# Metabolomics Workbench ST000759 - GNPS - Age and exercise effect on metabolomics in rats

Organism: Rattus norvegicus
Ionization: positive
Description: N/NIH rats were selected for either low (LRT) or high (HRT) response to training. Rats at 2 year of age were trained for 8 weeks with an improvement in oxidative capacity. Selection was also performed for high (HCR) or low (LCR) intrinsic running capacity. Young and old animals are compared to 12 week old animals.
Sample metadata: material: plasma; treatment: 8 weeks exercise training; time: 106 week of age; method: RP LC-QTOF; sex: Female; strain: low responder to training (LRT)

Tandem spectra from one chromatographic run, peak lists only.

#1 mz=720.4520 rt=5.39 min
621.349 999
621.300 23
579.546 39
415.179 51
313.137 51
229.096 49
184.071 50
100.112 86

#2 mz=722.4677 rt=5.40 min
629.749 74
623.356 641
621.361 74
621.329 172
621.301 74
617.180 73
413.270 60
185.075 107
184.071 518
102.128 999
100.114 44

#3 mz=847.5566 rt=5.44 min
847.562 999
830.546 93
830.517 65
827.534 25
804.580 33
789.555 25
787.536 53
774.464 29
770.532 40
770.506 117
760.568 44
686.368 23
664.559 26
664.509 30
662.341 23
606.272 25
552.349 161
219.175 100

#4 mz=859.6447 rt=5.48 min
859.641 469
469.364 149
469.333 87
413.266 999

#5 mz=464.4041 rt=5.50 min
447.352 222
429.372 999
264.267 26
205.127 20
165.091 111
163.111 30
149.023 39
74.098 71

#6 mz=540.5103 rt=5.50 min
523.426 787
523.381 157
522.416 708
510.242 155
496.312 230
480.239 679
453.385 513
453.251 73
430.380 321
410.356 70
410.333 209
327.195 529
271.154 113
157.091 86
89.116 244
88.113 999
59.065 455

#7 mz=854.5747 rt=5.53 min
854.568 999
851.855 6
837.552 33
810.501 10
794.491 7
767.545 17
577.517 220
447.346 13
391.283 22
184.072 115
149.022 5

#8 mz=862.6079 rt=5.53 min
862.598 280
845.557 30
804.554 999
777.524 123
184.073 100

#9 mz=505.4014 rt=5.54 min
505.398 999
470.368 20
445.364 86
166.092 23
115.122 15
102.125 14
59.062 502

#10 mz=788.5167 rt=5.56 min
730.537 999
729.437 23
605.455 48
184.073 154

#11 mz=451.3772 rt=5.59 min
409.341 310
409.325 116
391.316 162
391.286 88
368.256 86
368.177 86
352.358 999
335.259 205
321.237 80
307.226 313
275.198 74
265.182 170
177.094 109
151.074 165
150.026 73
102.128 358
60.084 195
59.063 466

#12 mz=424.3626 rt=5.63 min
424.366 999
407.395 42
407.339 325
337.210 38
325.336 37
325.288 37
323.215 25
239.148 924
177.109 55
149.021 42
133.084 279
107.072 21
102.134 56
89.069 20
89.056 46
59.067 29

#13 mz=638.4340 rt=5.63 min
638.435 999
636.407 12
621.311 419
565.248 60
509.187 90
453.125 21
335.176 13
271.203 12
223.049 12
88.113 233

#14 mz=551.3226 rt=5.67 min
551.328 999
519.413 39
519.378 24
495.267 513
439.203 700
383.157 89
383.141 197
383.115 20
327.102 25
327.076 152
189.091 14

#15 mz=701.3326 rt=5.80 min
550.413 278
530.391 136
414.339 80
184.074 999
125.005 44
119.083 65

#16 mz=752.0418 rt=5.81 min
752.049 644
735.414 93
725.557 999
725.528 138
706.537 91
705.585 364
704.579 933
704.551 91
703.572 637
666.516 221
666.486 639
595.481 251
542.495 299
185.077 117
184.072 626

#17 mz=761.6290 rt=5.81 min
761.622 117
703.575 999
184.073 284

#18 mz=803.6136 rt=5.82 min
782.559 40
781.556 54
745.562 72
744.467 999
743.462 90
620.473 928
619.469 144
598.491 74
413.268 71
220.178 41
219.174 54
184.074 366
146.982 40

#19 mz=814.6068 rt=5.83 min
814.603 201
781.560 61
780.555 59
756.556 999
755.462 26
631.475 26
184.074 170

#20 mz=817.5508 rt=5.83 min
806.579 410
806.548 300
805.551 102
804.532 119
803.527 108
802.537 176
781.552 114
769.476 126
759.565 462
758.537 104
744.502 104
743.458 157
730.526 123
688.389 292
632.333 216
219.174 999
184.074 438
179.106 192

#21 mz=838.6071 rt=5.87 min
838.606 242
780.553 999
184.073 109

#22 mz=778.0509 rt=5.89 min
778.058 92
770.573 24
769.584 28
769.552 64
768.531 42
758.560 103
757.556 178
756.548 999
751.573 42
727.558 28
726.574 47
726.546 32
725.555 92
719.464 87
667.487 22
595.471 73
185.077 51
184.074 315

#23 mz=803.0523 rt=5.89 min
803.042 113
782.569 999
781.559 157
780.556 85
744.552 121
744.466 48
743.464 174
620.478 32
619.470 196
413.264 21
219.173 35
184.072 320

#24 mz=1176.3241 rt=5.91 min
1176.320 999
828.565 56
828.538 40
806.566 121
805.544 28
804.548 311
803.531 26
802.534 148
782.565 159
780.544 58
778.539 29
768.545 64
767.537 54
766.539 176
756.551 34
745.514 36
744.555 33
184.075 45

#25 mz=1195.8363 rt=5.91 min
1195.826 999
829.571 21
829.532 42
828.548 101
807.568 64
806.567 147
805.554 220
804.552 337
803.539 63
802.540 85
783.573 49
782.569 118
781.548 17
780.552 43
778.530 18
769.539 18
745.476 42
184.074 22

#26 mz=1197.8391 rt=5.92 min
830.559 149
829.588 38
829.561 126
828.544 174
808.569 67
807.575 753
806.567 999
805.551 277
804.553 317
802.540 64
785.575 38
784.604 51
783.571 379
782.568 608
780.556 37
769.470 32
725.562 77
184.072 145

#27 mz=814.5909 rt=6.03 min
804.529 24
800.579 47
756.553 999
755.513 39
755.472 60
754.536 100
745.491 24
729.515 22
695.459 30
685.924 25
673.506 54
631.514 55
631.471 25
629.545 48
609.507 22
478.332 33
184.073 322

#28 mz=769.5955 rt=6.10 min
752.553 72
732.550 36
580.538 999
579.536 116
184.073 122

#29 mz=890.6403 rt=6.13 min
890.634 258
832.583 999
807.573 302
806.569 55
759.574 25
630.554 141
613.562 26
184.073 117

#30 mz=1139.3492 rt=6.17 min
1139.349 999
806.571 313
804.556 43
783.568 21
782.561 112
781.526 28
780.561 84
760.570 28
758.576 90
755.547 34
755.520 21
740.577 75
739.579 334
732.558 95
717.601 222
717.564 47
556.518 35
184.075 44
